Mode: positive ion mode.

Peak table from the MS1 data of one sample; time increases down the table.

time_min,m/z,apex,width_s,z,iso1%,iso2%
3.08,635.636,6.4e3,2,-,-,-
3.08,427.479,5.8e3,2,-,-,-
3.08,218.151,5.4e3,11,-,-,-
3.09,556.988,2.4e4,2,3,94,-
3.09,491.591,1.9e4,2,3,48,-
3.09,736.374,9.5e3,2,2,93,-
3.09,595.815,7.7e3,2,-,-,-
3.09,470.995,5.7e3,2,-,-,-
3.09,427.734,5.7e3,2,-,-,-
3.09,569.636,5.7e3,2,-,-,-
3.09,680.171,5.5e3,3,-,-,-
3.09,835.473,5.4e3,2,-,-,-
3.09,466.762,2.8e4,2,2,46,-
3.09,646.339,7.0e3,3,-,-,-
3.10,564.304,2.0e4,2,1,30,-
3.10,651.836,8.8e3,2,-,-,-
3.10,327.672,7.8e3,2,-,-,-
3.10,215.098,5.2e3,2,-,-,-
3.10,527.806,2.1e4,2,2,54,-
3.10,436.222,2.1e4,2,3,69,-
3.10,653.824,1.0e4,2,2,61,-
3.10,505.593,9.2e3,2,3,75,-
3.10,729.371,8.3e3,3,2,76,-
3.10,539.941,8.2e3,1,-,-,-
3.10,803.363,8.1e3,2,2,79,-
3.10,585.315,7.8e3,2,-,-,-
3.10,406.863,6.3e3,1,-,-,-
3.10,236.999,5.9e3,20,-,-,-
3.10,585.829,5.8e3,3,-,-,-
3.10,726.831,5.8e3,1,-,-,-
3.11,590.818,3.1e4,2,2,60,-
3.11,486.587,2.9e4,2,3,86,-
3.11,548.552,2.6e4,2,-,-,-
3.11,243.206,1.4e4,2,-,-,-
3.11,536.577,1.3e4,3,3,93,-
3.11,643.095,1.2e4,2,-,-,-
3.11,642.892,9.1e3,2,-,-,-
3.11,548.799,8.4e3,3,-,-,-
3.11,642.695,7.4e3,3,-,-,-
3.11,737.393,6.9e3,2,-,-,-
3.11,374.678,5.5e3,1,-,-,-
3.11,730.058,2.3e4,2,3,129,-
3.11,445.300,2.2e4,2,-,-,-
3.11,498.484,1.3e4,2,-,-,-
3.11,663.970,1.1e4,2,3,112,-
3.11,557.541,1.0e4,2,2,35,-
3.11,976.473,8.9e3,2,2,98,-
3.11,402.681,8.6e3,2,2,54,-
3.11,498.730,7.8e3,2,2,82,-
3.11,402.937,7.0e3,2,-,-,-
3.11,879.104,6.6e3,2,-,-,-
3.11,557.787,5.7e3,2,-,-,-
3.11,686.828,5.7e3,3,-,-,-
3.12,482.247,3.4e4,3,2,42,-
3.12,675.354,8.4e3,2,-,-,-
3.12,543.214,6.8e3,2,-,-,-
3.12,332.150,6.2e3,2,-,-,-
3.12,339.474,5.3e3,2,-,-,-
3.12,500.725,3.0e4,2,2,52,-
3.12,461.755,2.9e4,2,2,56,-
3.12,793.441,2.5e4,2,1,40,15
3.12,321.502,2.4e4,2,3,64,-
3.12,978.457,2.2e4,2,1,53,-
3.12,506.520,1.8e4,2,-,-,-
3.12,506.266,1.6e4,3,2,66,-
3.12,503.732,1.6e4,2,2,46,-
3.12,261.160,1.4e4,2,-,-,-
3.12,308.174,9.9e3,2,3,43,-
3.12,593.323,9.8e3,2,1,45,-
3.12,540.204,9.1e3,2,-,-,-
3.12,300.123,8.8e3,2,3,47,-
3.12,674.681,8.5e3,2,-,-,-
3.12,120.080,7.9e3,2,-,-,-
3.12,449.675,6.9e3,2,-,-,-
3.12,416.198,6.4e3,2,-,-,-
3.12,516.697,5.4e3,1,-,-,-
3.12,312.151,5.3e3,2,-,-,-
3.12,497.215,5.1e3,2,-,-,-
3.13,521.283,2.7e4,2,2,37,-
3.13,823.450,1.1e4,2,1,51,-
3.13,492.741,9.4e3,2,-,-,-
3.13,314.797,7.0e3,2,3,57,-
3.13,709.014,6.8e3,2,3,120,-
3.13,737.985,5.7e3,2,-,-,-
3.13,329.475,5.4e3,2,-,-,-
3.13,551.791,8.0e3,3,-,-,-
3.13,551.542,6.4e3,2,2,81,-
3.13,896.438,5.1e3,2,-,-,-
3.14,681.511,7.8e3,3,-,-,-
3.14,817.405,5.9e3,3,-,-,-
3.14,237.002,5.8e3,5,-,-,-
3.14,817.809,5.3e3,1,-,-,-
3.14,726.337,2.6e4,2,3,115,-
3.14,545.756,1.8e4,2,-,-,-
3.14,436.204,1.4e4,2,-,-,-
3.14,273.166,1.3e4,4,-,-,-
3.14,652.688,1.2e4,2,3,104,-
3.14,721.008,9.6e3,3,3,128,-
3.14,554.490,8.8e3,2,2,88,-
3.14,817.614,7.4e3,2,-,-,-
3.14,541.006,7.0e3,2,-,-,-
3.14,541.758,6.2e3,3,-,-,-
3.14,738.978,6.1e3,2,3,137,-
3.14,436.809,6.0e3,2,-,-,-
3.15,436.410,1.6e4,2,-,-,-
3.15,554.741,1.1e4,2,-,-,-
3.15,436.607,1.0e4,2,-,-,-
3.15,490.022,9.3e3,2,-,-,-
3.15,541.508,8.3e3,2,-,-,-
3.15,232.930,5.9e3,2,-,-,-
3.15,414.749,5.7e3,2,-,-,-
3.15,733.996,5.7e3,2,3,83,-
3.15,535.522,5.2e3,2,-,-,-
3.15,535.769,5.1e3,2,-,-,-
3.15,543.262,1.4e4,2,-,-,-
3.15,622.323,1.2e4,3,-,-,-
3.15,446.003,7.4e3,2,-,-,-
3.15,621.923,6.5e3,2,-,-,-
3.15,528.242,6.0e3,2,3,99,-
3.16,600.000,3.1e4,2,-,-,-
3.16,711.028,2.8e4,2,3,117,-
3.16,239.088,2.2e4,3,1,12,-
3.16,904.883,2.0e4,2,2,101,-
3.16,600.673,1.8e4,2,-,-,-
3.16,616.245,1.6e4,2,3,99,-
3.16,229.139,1.3e4,4,-,-,-
3.16,723.677,1.3e4,2,3,98,-
3.16,543.013,1.1e4,2,2,78,-
3.16,622.128,1.0e4,2,-,-,-
3.16,791.859,9.3e3,3,2,77,-
3.16,459.738,8.8e3,2,-,-,-
3.16,658.930,8.8e3,2,-,-,-
3.16,459.990,8.2e3,3,-,-,-
3.16,969.416,8.0e3,2,2,70,-
3.16,718.350,6.9e3,2,3,110,-
3.16,923.857,6.9e3,2,2,104,-
3.16,445.752,6.4e3,2,-,-,-
3.16,622.526,6.3e3,3,-,-,-
3.16,612.652,5.6e3,2,3,100,-
3.16,659.594,5.2e3,2,-,-,-
3.16,518.777,5.1e3,3,-,-,-
3.16,584.949,3.2e4,2,3,87,-
3.16,450.252,1.7e4,2,2,60,-
3.16,383.168,1.3e4,2,1,19,-
3.16,217.107,7.8e3,3,-,-,-
3.16,495.603,7.5e3,3,-,-,-
3.16,460.248,7.0e3,2,-,-,-
3.16,665.347,6.1e3,3,-,-,-
3.16,492.732,5.6e3,2,-,-,-
3.17,876.909,3.4e4,2,2,83,-
3.17,597.596,1.3e4,3,3,85,-
3.17,610.913,7.2e3,2,3,60,-
3.17,448.703,7.2e3,3,-,-,-
3.17,473.752,5.8e3,2,-,-,-
3.17,895.879,5.2e3,2,2,99,-
3.17,619.284,8.6e3,2,2,71,-
3.17,565.293,7.7e3,2,-,-,-
3.17,569.276,7.6e3,2,-,-,-
3.17,443.262,6.3e3,2,-,-,-
3.18,600.322,1.8e4,2,3,82,-
3.18,638.258,9.2e3,2,2,63,-
3.18,579.072,6.1e3,2,-,-,-
3.18,505.298,5.5e3,2,3,91,-
3.18,425.839,5.4e3,2,3,71,-
3.18,725.546,5.3e3,3,-,-,-
3.18,579.274,5.2e3,2,-,-,-
3.19,573.318,6.3e3,1,-,-,-
3.19,477.304,5.8e3,2,-,-,-
3.19,544.275,1.5e4,2,2,57,-
3.19,506.299,1.2e4,2,1,28,-
3.19,976.503,8.1e3,2,1,54,-
3.19,603.305,5.2e3,4,-,-,-
3.20,458.245,9.8e3,3,-,-,-
3.20,466.458,6.4e3,2,-,-,-
3.20,477.767,6.2e3,2,-,-,-
3.20,608.625,1.8e4,3,3,96,-
3.20,912.430,1.6e4,3,2,111,-
3.20,457.905,1.4e4,2,-,-,-
3.20,400.533,1.3e4,2,3,73,-
3.20,255.942,1.2e4,6,-,-,-
3.20,229.142,1.2e4,3,-,-,-
3.20,690.703,1.1e4,2,3,118,-
3.20,272.933,8.3e3,14,-,-,-
3.20,621.276,8.1e3,2,3,97,-
3.20,592.313,6.9e3,2,2,71,-
3.20,574.062,5.1e3,2,-,-,-
3.21,735.066,1.8e4,2,3,130,-
3.21,430.894,7.8e3,2,3,82,-
3.21,524.613,6.8e3,2,-,-,-
3.21,430.243,1.9e4,2,-,-,-
3.21,463.252,1.1e4,2,-,-,-
3.21,548.789,6.8e3,2,2,58,-
3.21,682.859,5.7e3,3,2,58,-
3.21,503.538,5.1e3,2,2,46,-
3.22,789.466,3.1e4,2,1,40,-
3.22,414.211,2.0e4,2,-,-,-
3.22,276.480,8.0e3,2,-,-,-
3.23,633.737,2.1e4,3,-,-,-
3.23,633.140,2.8e4,2,1,19,-
3.23,585.810,1.8e4,2,-,-,-
